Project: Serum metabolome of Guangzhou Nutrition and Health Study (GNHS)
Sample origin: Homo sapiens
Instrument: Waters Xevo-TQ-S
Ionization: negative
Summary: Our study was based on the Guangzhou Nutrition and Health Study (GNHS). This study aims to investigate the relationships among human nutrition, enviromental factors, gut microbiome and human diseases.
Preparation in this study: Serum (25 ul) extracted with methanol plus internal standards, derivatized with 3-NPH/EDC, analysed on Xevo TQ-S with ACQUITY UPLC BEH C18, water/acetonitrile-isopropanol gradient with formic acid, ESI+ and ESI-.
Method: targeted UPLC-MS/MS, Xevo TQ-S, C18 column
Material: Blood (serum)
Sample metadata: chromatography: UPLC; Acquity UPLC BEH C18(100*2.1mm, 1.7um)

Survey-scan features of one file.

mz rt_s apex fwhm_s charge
263.000 113 9.2e4 6 -
237.000 118 6.6e3 1 -
270.000 120 1.7e5 5 -
209.900 121 9.9e3 3 -
237.000 122 1.2e4 2 -
237.000 125 6.8e3 1 -
179.900 126 5.9e4 2 -
263.000 126 6.4e3 1 -
270.000 128 2.0e5 6 -
239.900 128 5.5e2 2 -
209.900 129 8.6e3 2 -
263.000 132 2.9e4 1 -
300.000 132 2.3e4 2 -
443.100 133 6.5e4 6 -
237.000 134 1.1e4 3 -
251.000 136 2.1e4 4 -
270.000 136 1.9e3 1 -
237.000 137 1.1e4 2 -
209.900 138 8.9e3 1 -
209.900 139 9.6e3 1 -
239.900 140 5.4e5 5 -
209.900 141 1.2e4 2 -
307.900 143 2.1e4 2 -
300.000 146 2.0e4 4 -
307.900 147 1.3e4 1 -
237.000 149 5.4e5 4 -
300.000 151 1.2e4 2 -
307.900 154 1.3e3 2 -
239.900 154 3.1e3 2 -
300.000 156 2.3e4 2 -
251.000 156 9.4e3 1 -
280.900 157 9.4e4 2 -
325.900 158 1.9e4 2 -
251.000 161 1.1e4 1 -
237.000 161 4.7e3 2 -
209.900 161 5.7e5 4 -
307.900 162 3.7e3 2 -
263.000 163 2.5e5 5 -
300.000 166 1.3e4 1 -
251.000 167 3.8e5 4 -
300.000 172 2.0e4 1 -
325.900 177 4.2e4 2 -
300.000 178 1.2e4 2 -
